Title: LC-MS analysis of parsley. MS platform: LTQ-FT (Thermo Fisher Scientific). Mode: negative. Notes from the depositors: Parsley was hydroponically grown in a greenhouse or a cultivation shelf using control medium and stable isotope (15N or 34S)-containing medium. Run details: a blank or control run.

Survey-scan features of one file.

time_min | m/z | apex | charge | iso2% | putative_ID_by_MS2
73.35 | 356.462 | 4.6e3 | - | - |
73.35 | 480.173 | 4.4e3 | - | - |
73.35 | 207.082 | 3.8e3 | - | - |
73.35 | 1118.876 | 3.6e3 | - | - |
73.35 | 611.608 | 3.6e3 | - | - |
73.35 | 449.945 | 3.4e3 | - | - |
73.35 | 844.094 | 3.4e3 | - | - |
73.38 | 251.071 | 3.0e6 | 1 | 1 |
73.38 | 526.213 | 1.7e4 | - | - |
73.38 | 480.456 | 1.1e4 | - | - |
73.38 | 581.578 | 1.1e4 | - | - |
73.38 | 561.199 | 9.5e3 | - | - |
73.38 | 526.192 | 9.4e3 | - | - |
73.38 | 480.436 | 6.3e3 | - | - |
73.38 | 615.799 | 5.7e3 | - | - |
73.38 | 789.300 | 5.6e3 | - | - |
73.38 | 920.839 | 5.5e3 | - | - |
73.38 | 518.093 | 5.3e3 | - | - |
73.38 | 1227.772 | 5.2e3 | - | - |
73.38 | 671.967 | 4.8e3 | - | - |
73.38 | 480.815 | 4.6e3 | - | - |
73.38 | 562.516 | 4.6e3 | - | - |
73.38 | 840.148 | 4.5e3 | - | - |
73.38 | 287.048 | 4.5e3 | - | - |
73.38 | 560.762 | 4.4e3 | - | - |
73.38 | 442.003 | 4.0e3 | - | - |
73.41 | 503.150 | 8.1e4 | 1 | 5 |
73.41 | 581.597 | 1.7e4 | - | - |
73.41 | 650.017 | 1.7e4 | - | - |
73.41 | 736.682 | 1.2e4 | - | - |
73.41 | 690.642 | 9.8e3 | - | - |
73.41 | 1105.022 | 9.5e3 | - | - |
73.41 | 847.078 | 8.0e3 | - | - |
73.41 | 251.076 | 7.4e3 | - | - |
73.41 | 483.077 | 6.3e3 | - | - |
73.41 | 409.276 | 6.2e3 | - | - |
73.41 | 518.467 | 5.7e3 | - | - |
73.41 | 1348.936 | 5.6e3 | - | - |
73.41 | 561.638 | 5.5e3 | - | - |
73.41 | 1343.895 | 5.3e3 | - | - |
73.41 | 1354.018 | 5.2e3 | - | - |
73.41 | 251.078 | 4.4e3 | - | - |
73.41 | 381.052 | 4.4e3 | - | - |
73.41 | 185.598 | 3.7e3 | - | - |
73.41 | 251.080 | 3.6e3 | - | - |
73.41 | 394.654 | 3.6e3 | - | - |
73.45 | 526.201 | 1.6e4 | - | - |
73.45 | 650.004 | 1.5e4 | - | - |
73.45 | 613.900 | 1.2e4 | - | - |
73.45 | 562.957 | 1.2e4 | - | - |
73.45 | 736.669 | 1.1e4 | - | - |
73.45 | 552.506 | 9.4e3 | - | - |
73.45 | 610.570 | 8.3e3 | - | - |
73.45 | 846.081 | 7.5e3 | - | - |
73.45 | 518.841 | 6.5e3 | - | - |
73.45 | 1004.545 | 6.3e3 | - | - |
73.45 | 479.852 | 6.3e3 | - | - |
73.45 | 1063.225 | 6.1e3 | - | - |
73.45 | 520.720 | 5.5e3 | - | - |
73.45 | 581.566 | 5.3e3 | - | - |
73.45 | 520.343 | 4.5e3 | - | - |
73.45 | 425.010 | 4.2e3 | - | - |
73.45 | 1129.423 | 4.0e3 | - | - |
73.45 | 526.182 | 3.7e3 | - | - |
73.45 | 756.230 | 3.6e3 | - | - |
73.45 | 251.060 | 3.3e3 | - | - |
73.49 | 1060.215 | 6.8e4 | - | - |
73.49 | 397.002 | 7.6e3 | - | - |
73.49 | 1058.218 | 4.9e3 | 1 | - |
73.49 | 690.613 | 3.2e3 | - | - |
73.53 | 480.450 | 9.3e3 | - | - |
73.53 | 552.516 | 7.6e3 | - | - |
73.57 | 293.176 | 5.1e4 | - | - |
73.57 | 287.048 | 4.0e3 | - | - |
73.61 | 236.105 | 5.2e3 | - | - |
73.61 | 220.146 | 4.8e3 | - | - |
73.61 | 221.154 | 4.6e3 | - | - |
73.65 | 221.155 | 1.3e4 | - | - |
73.65 | 545.254 | 1.0e4 | 1 | - |
73.68 | 526.217 | 4.2e3 | - | - |
73.72 | 251.071 | 5.8e5 | - | - |
73.72 | 293.176 | 2.0e5 | - | - |
73.72 | 236.106 | 3.5e4 | 1 | - |
73.75 | 706.230 | 3.3e3 | - | - |
73.84 | 526.195 | 6.2e3 | - | - |
73.84 | 736.668 | 4.7e3 | - | - |
73.84 | 480.441 | 4.4e3 | - | - |
73.84 | 552.504 | 3.7e3 | - | - |
73.89 | 587.346 | 4.3e3 | - | - |
73.93 | 221.150 | 6.0e3 | - | - |
73.93 | 671.311 | 5.1e3 | 1 | - |
73.93 | 236.103 | 4.7e3 | - | - |
73.93 | 361.163 | 4.5e3 | - | - |
73.97 | 293.176 | 6.3e5 | 1 | 1 |
73.97 | 587.359 | 1.5e5 | 1 | 6 |
73.97 | 220.147 | 4.0e4 | 1 | 2 |
73.97 | 609.341 | 2.9e4 | 1 | 6 |
73.97 | 237.109 | 1.2e4 | - | - |
73.97 | 526.185 | 7.4e3 | - | - |
73.97 | 613.880 | 5.1e3 | - | - |
73.97 | 690.618 | 4.5e3 | - | - |
73.97 | 625.314 | 4.3e3 | 1 | - |
74.00 | 236.106 | 8.8e4 | 1 | - |
74.00 | 221.155 | 6.5e4 | 1 | - |
74.00 | 393.101 | 1.7e4 | 1 | - |
74.00 | 640.270 | 1.4e4 | 1 | 23 |
74.00 | 687.283 | 1.3e4 | 1 | - |
74.00 | 935.459 | 1.1e4 | 1 | 22 |
74.00 | 641.279 | 9.6e3 | 1 | - |
74.00 | 712.358 | 5.1e3 | 1 | - |
74.00 | 722.388 | 3.3e3 | - | - |
74.05 | 581.571 | 7.4e3 | - | - |
74.05 | 649.989 | 7.1e3 | - | - |
74.05 | 736.651 | 4.9e3 | - | - |
74.05 | 552.493 | 3.8e3 | - | - |
74.05 | 441.997 | 3.5e3 | - | - |
74.08 | 220.147 | 3.5e4 | 1 | 2 |
74.08 | 526.175 | 4.9e3 | - | - |
74.14 | 526.196 | 3.8e3 | - | - |
74.22 | 220.147 | 1.4e4 | - | - |
74.32 | 251.072 | 6.6e4 | 1 | - |
74.63 | 251.072 | 4.9e4 | - | - |
75.11 | 251.072 | 3.6e4 | - | - |
75.22 | 601.323 | 1.0e4 | 1 | 5 |
75.39 | 309.171 | 4.2e3 | 1 | - |
75.44 | 251.072 | 2.4e4 | - | - |
77.51 | 279.161 | 1.6e4 | 1 | - |
78.82 | 330.980 | 1.1e4 | - | - |
78.82 | 251.072 | 4.7e3 | - | - |
79.47 | 311.169 | 4.9e3 | 1 | - |
79.63 | 251.072 | 4.0e3 | 1 | - |
80.69 | 520.386 | 4.0e3 | 1 | - |
81.22 | 339.200 | 3.4e3 | 1 | - |
81.32 | 485.282 | 1.3e5 | - | - |
81.48 | 486.286 | 3.4e4 | 1 | - |
81.48 | 530.968 | 3.8e3 | - | - |
81.79 | 339.200 | 4.0e3 | - | - |
84.81 | 575.144 | 8.5e3 | - | - |
84.81 | 804.506 | 5.3e3 | 1 | 12 |
84.86 | 784.448 | 4.4e3 | 1 | 55 |
84.86 | 1088.796 | 3.5e3 | 1 | 25 |
85.18 | 407.266 | 3.9e3 | - | - |
85.92 | 277.145 | 4.0e3 | 1 | - |
86.67 | 784.448 | 3.4e3 | 1 | 78 |
87.14 | 784.448 | 3.7e3 | 1 | 73 |
87.56 | 311.169 | 3.6e3 | - | - |
88.05 | 630.961 | 1.2e4 | - | - |
88.26 | 694.957 | 3.7e3 | - | - |
89.30 | 784.448 | 5.0e3 | 1 | 75 |
89.30 | 575.144 | 4.5e3 | - | - |
89.30 | 804.506 | 4.5e3 | 1 | - |
89.71 | 380.977 | 1.0e4 | - | - |
90.13 | 784.447 | 3.3e3 | 1 | 57 |
91.00 | 784.448 | 4.0e3 | - | - |
91.11 | 297.244 | 3.6e3 | 1 | - |
91.16 | 407.266 | 6.8e3 | - | - |
91.97 | 784.448 | 3.7e3 | 1 | 76 |
92.27 | 784.448 | 3.9e3 | - | - |
92.88 | 784.448 | 5.6e3 | 1 | 57 |
92.88 | 581.593 | 3.3e3 | - | - |
93.13 | 804.506 | 5.1e3 | 1 | - |
93.13 | 784.448 | 4.7e3 | 1 | 57 |
93.13 | 1078.768 | 4.5e3 | 1 | - |
93.13 | 1088.797 | 4.4e3 | 1 | - |
93.13 | 854.489 | 3.7e3 | 1 | - |
93.13 | 794.477 | 3.3e3 | - | - |
93.52 | 1088.795 | 3.4e3 | - | - |
93.52 | 784.447 | 3.4e3 | - | - |
93.82 | 804.506 | 4.7e3 | 1 | - |
93.82 | 784.447 | 4.6e3 | 1 | - |
93.82 | 1088.797 | 4.3e3 | 1 | - |
93.82 | 854.488 | 3.9e3 | - | - |
93.82 | 1078.768 | 3.7e3 | 1 | - |
94.76 | 526.188 | 3.4e3 | - | - |
94.76 | 581.576 | 3.3e3 | - | - |
94.76 | 649.994 | 3.2e3 | - | - |
95.01 | 804.506 | 4.9e3 | 1 | - |
95.01 | 854.489 | 4.0e3 | - | - |
95.01 | 1078.768 | 3.8e3 | 1 | 57 |
95.01 | 784.448 | 3.4e3 | 1 | 71 |
95.06 | 403.249 | 1.2e4 | 1 | - |
95.45 | 581.563 | 3.4e3 | - | - |
95.74 | 581.596 | 4.5e3 | - | - |
95.79 | 1088.795 | 4.1e4 | 1 | 25 |
95.79 | 804.506 | 3.0e4 | 1 | 9 |
95.79 | 575.143 | 2.0e4 | - | - |
95.79 | 1078.767 | 1.6e4 | 1 | 44 |
95.79 | 854.488 | 1.1e4 | 1 | 9 |
95.79 | 794.477 | 9.7e3 | 1 | 33 |
95.79 | 758.501 | 6.1e3 | 1 | - |
95.79 | 784.448 | 5.9e3 | 1 | 70 |
95.79 | 774.495 | 3.9e3 | - | - |
95.83 | 581.586 | 3.3e3 | - | - |
96.02 | 649.983 | 3.3e3 | - | - |
96.12 | 581.578 | 4.4e3 | - | - |
96.12 | 526.191 | 4.0e3 | - | - |
96.12 | 649.996 | 3.6e3 | - | - |
96.51 | 581.566 | 3.6e3 | - | - |
96.80 | 581.584 | 3.4e3 | - | - |
96.89 | 425.328 | 5.0e3 | 1 | - |
97.32 | 581.592 | 4.1e3 | - | - |
97.32 | 526.203 | 3.8e3 | - | - |
97.32 | 650.017 | 3.8e3 | - | - |
97.65 | 581.581 | 4.0e3 | - | - |
97.65 | 526.193 | 3.7e3 | 1 | - |
97.84 | 369.301 | 5.6e3 | 1 | - |
97.89 | 581.623 | 3.6e3 | - | - |
97.89 | 526.231 | 3.4e3 | - | - |
98.03 | 581.605 | 3.3e3 | - | - |
98.21 | 581.577 | 4.3e3 | - | - |
98.26 | 581.569 | 3.3e3 | - | - |
98.45 | 650.017 | 3.5e3 | - | - |
98.50 | 581.593 | 3.5e3 | - | - |
98.73 | 650.001 | 4.0e3 | - | - |
98.73 | 526.196 | 3.9e3 | - | - |
98.87 | 736.658 | 3.2e3 | - | - |
98.96 | 539.338 | 5.3e3 | 1 | - |
99.14 | 413.328 | 3.8e3 | 1 | - |
99.19 | 581.553 | 4.9e3 | - | - |
99.19 | 526.166 | 4.4e3 | - | - |
99.19 | 649.967 | 4.1e3 | - | - |
99.24 | 581.561 | 3.9e3 | - | - |
99.46 | 526.199 | 3.5e3 | - | - |
99.60 | 649.974 | 3.7e3 | - | - |
99.78 | 581.587 | 5.1e3 | - | - |
99.78 | 650.007 | 4.7e3 | - | - |
99.78 | 480.444 | 3.6e3 | - | - |
99.83 | 613.884 | 3.5e3 | - | - |
99.92 | 854.488 | 9.7e3 | 1 | - |
99.92 | 758.501 | 6.6e3 | 1 | - |
99.92 | 836.478 | 6.1e3 | 1 | - |
99.96 | 1088.795 | 3.2e4 | 1 | 32 |
99.96 | 804.506 | 2.0e4 | 1 | - |
99.96 | 1078.767 | 1.2e4 | 1 | 51 |
99.96 | 794.477 | 7.6e3 | - | - |
99.96 | 581.559 | 5.7e3 | - | - |
99.96 | 526.174 | 5.4e3 | - | - |
99.96 | 1373.087 | 4.1e3 | - | - |
99.96 | 690.606 | 3.5e3 | - | - |
99.96 | 524.193 | 3.4e3 | - | - |
100.01 | 649.974 | 4.5e3 | - | - |
100.05 | 736.646 | 4.1e3 | - | - |
100.05 | 613.873 | 4.1e3 | - | - |
100.05 | 480.425 | 3.9e3 | - | - |
100.10 | 649.984 | 4.9e3 | - | - |
100.14 | 383.317 | 5.8e3 | 1 | - |
100.18 | 830.948 | 6.6e3 | - | - |
100.18 | 339.291 | 5.4e3 | - | - |
100.18 | 549.526 | 3.7e3 | 1 | - |
100.22 | 730.954 | 8.8e3 | - | - |
100.22 | 780.951 | 6.8e3 | - | - |
100.27 | 744.490 | 1.6e4 | - | - |
100.27 | 325.185 | 6.0e3 | - | - |
100.27 | 408.269 | 5.6e3 | - | - |
100.31 | 613.881 | 5.3e3 | - | - |
100.31 | 480.433 | 4.7e3 | - | - |
100.31 | 705.451 | 4.4e3 | - | - |
100.35 | 794.950 | 7.5e3 | 1 | - |
100.35 | 649.991 | 6.7e3 | - | - |
100.35 | 485.283 | 3.5e3 | - | - |
100.39 | 745.493 | 5.4e3 | - | - |
100.39 | 297.244 | 4.8e3 | - | - |
100.39 | 425.258 | 3.8e3 | - | - |
100.43 | 710.485 | 2.5e4 | - | - |
100.43 | 520.342 | 4.1e3 | - | - |
100.43 | 920.815 | 3.3e3 | - | - |
100.47 | 649.998 | 9.7e3 | - | - |
100.47 | 581.582 | 9.2e3 | - | - |
100.47 | 526.195 | 8.6e3 | - | - |
100.47 | 467.233 | 7.3e3 | 1 | - |
100.47 | 844.948 | 6.7e3 | - | - |
100.47 | 736.662 | 6.3e3 | - | - |
100.47 | 690.624 | 6.1e3 | - | - |
100.47 | 552.504 | 5.2e3 | - | - |
100.47 | 789.279 | 3.4e3 | - | - |
100.52 | 784.448 | 5.9e3 | 1 | - |
100.56 | 743.486 | 4.0e4 | - | - |
100.56 | 539.396 | 5.3e3 | - | - |
100.56 | 395.317 | 4.0e3 | - | - |
100.60 | 480.427 | 6.3e3 | - | - |
100.60 | 620.501 | 5.1e3 | - | - |
100.60 | 1348.935 | 3.9e3 | - | - |
100.60 | 469.354 | 3.8e3 | - | - |
100.64 | 526.171 | 6.3e3 | - | - |
100.64 | 690.589 | 6.1e3 | - | - |
100.68 | 454.275 | 5.5e3 | - | - |
100.68 | 613.906 | 4.4e3 | - | - |
100.68 | 425.328 | 4.2e3 | - | - |
100.68 | 552.516 | 4.0e3 | - | - |
100.68 | 795.480 | 3.6e3 | - | - |
100.73 | 709.481 | 5.5e4 | - | - |
100.73 | 573.324 | 1.2e4 | - | - |
100.73 | 581.547 | 7.8e3 | - | - |
100.73 | 526.164 | 7.6e3 | - | - |
100.73 | 441.981 | 3.8e3 | - | - |
100.73 | 591.573 | 3.6e3 | - | - |
100.77 | 526.209 | 6.2e3 | - | - |
100.77 | 442.007 | 3.9e3 | - | - |
100.77 | 497.385 | 3.5e3 | - | - |
100.81 | 443.243 | 2.1e4 | 1 | - |
100.81 | 408.269 | 5.8e3 | - | - |
100.81 | 425.258 | 4.4e3 | - | - |
100.81 | 485.385 | 3.5e3 | - | - |
100.85 | 994.938 | 1.5e4 | - | - |
100.85 | 794.477 | 6.7e3 | - | - |
100.85 | 711.488 | 6.3e3 | - | - |
100.85 | 427.343 | 3.7e3 | - | - |
100.89 | 581.570 | 1.1e4 | - | - |
100.89 | 526.187 | 1.0e4 | - | - |
100.89 | 649.986 | 9.8e3 | - | - |
100.89 | 736.653 | 8.7e3 | - | - |
100.89 | 613.880 | 7.8e3 | - | - |
100.89 | 480.431 | 7.2e3 | - | - |
100.89 | 454.275 | 6.6e3 | - | - |
100.89 | 690.614 | 6.5e3 | - | - |
100.89 | 552.493 | 5.4e3 | - | - |
100.89 | 441.996 | 4.8e3 | - | - |
100.89 | 409.256 | 4.4e3 | - | - |
100.93 | 439.284 | 5.7e3 | - | - |
100.97 | 519.216 | 6.5e3 | - | - |
100.97 | 841.133 | 4.8e3 | - | - |
100.97 | 1117.755 | 4.2e3 | - | - |
100.97 | 285.208 | 4.0e3 | - | - |
100.97 | 259.119 | 3.2e3 | - | - |
100.97 | 817.515 | 3.2e3 | - | - |
101.02 | 526.180 | 9.7e3 | - | - |
101.02 | 894.944 | 9.6e3 | - | - |
101.02 | 1381.174 | 7.5e3 | - | - |
101.02 | 338.270 | 5.0e3 | - | - |
101.02 | 920.804 | 4.1e3 | - | - |
101.02 | 611.609 | 3.3e3 | - | - |
101.06 | 786.445 | 3.9e3 | - | - |
101.10 | 271.228 | 1.4e4 | 1 | - | C16H31O3-
101.10 | 481.137 | 5.8e3 | - | - |
101.10 | 1348.937 | 3.8e3 | - | - |
101.10 | 966.132 | 3.8e3 | - | - |
101.10 | 480.447 | 3.5e3 | - | - |
101.14 | 581.586 | 1.1e4 | - | - |
101.14 | 526.198 | 9.6e3 | - | - |
101.14 | 480.439 | 7.0e3 | - | - |
101.14 | 513.239 | 4.6e3 | - | - |
101.14 | 508.199 | 4.2e3 | - | - |
101.14 | 455.375 | 3.4e3 | - | - |
101.18 | 581.578 | 1.1e4 | - | - |
101.18 | 613.889 | 7.4e3 | - | - |
101.18 | 408.269 | 6.3e3 | - | - |
101.18 | 552.498 | 5.4e3 | - | - |
101.18 | 442.001 | 4.1e3 | - | - |
101.18 | 409.261 | 4.0e3 | - | - |
101.18 | 482.428 | 3.6e3 | - | - |
101.18 | 1090.802 | 3.2e3 | - | - |
101.22 | 655.422 | 1.1e4 | - | - |
101.22 | 716.594 | 7.3e3 | - | - |
101.22 | 1227.723 | 4.5e3 | - | - |
101.26 | 473.283 | 5.6e3 | - | - |
101.26 | 555.391 | 3.7e3 | - | - |
101.30 | 1104.958 | 6.2e3 | - | - |
101.30 | 397.333 | 6.0e3 | - | - |
101.30 | 613.696 | 4.0e3 | - | - |
101.30 | 565.343 | 3.6e3 | - | - |
101.30 | 1352.063 | 3.2e3 | - | - |
101.34 | 964.836 | 1.0e4 | - | - |
101.34 | 1381.165 | 8.1e3 | - | - |
101.34 | 454.275 | 5.9e3 | - | - |
101.34 | 552.485 | 5.8e3 | - | - |
101.34 | 796.474 | 3.5e3 | - | - |
101.34 | 597.438 | 3.4e3 | - | - |
101.39 | 453.359 | 5.0e3 | - | - |
101.39 | 789.262 | 4.0e3 | - | - |
101.39 | 525.380 | 4.0e3 | - | - |
101.39 | 541.411 | 3.9e3 | - | - |
101.39 | 595.531 | 3.2e3 | - | - |
101.43 | 529.318 | 4.8e3 | - | - |
101.43 | 355.286 | 4.5e3 | - | - |
101.43 | 423.349 | 4.0e3 | - | - |
101.43 | 995.942 | 4.0e3 | - | - |
101.47 | 690.579 | 7.4e3 | - | - |
101.47 | 736.621 | 7.2e3 | - | - |
101.47 | 553.412 | 4.1e3 | - | - |
101.47 | 470.217 | 3.8e3 | - | - |
101.51 | 930.942 | 7.2e3 | - | - |
101.55 | 411.348 | 5.5e3 | - | - |
101.55 | 674.489 | 4.5e3 | - | - |
101.59 | 441.981 | 5.0e3 | - | - |
101.59 | 444.246 | 3.7e3 | - | - |
101.59 | 509.385 | 3.7e3 | - | - |
101.59 | 920.780 | 3.5e3 | - | - |
101.64 | 581.536 | 9.5e3 | - | - |
101.64 | 649.950 | 8.7e3 | - | - |
101.64 | 526.152 | 8.4e3 | - | - |
101.64 | 613.840 | 6.5e3 | - | - |
101.64 | 480.399 | 5.7e3 | - | - |
101.64 | 293.143 | 4.8e3 | - | - |
101.68 | 409.333 | 9.2e3 | 1 | - |
101.68 | 339.200 | 5.5e3 | - | - |
101.72 | 483.370 | 4.8e3 | - | - |
101.72 | 523.401 | 3.7e3 | - | - |
101.76 | 1227.695 | 4.3e3 | - | - |
101.76 | 609.438 | 3.6e3 | - | - |
101.80 | 581.556 | 1.1e4 | - | - |
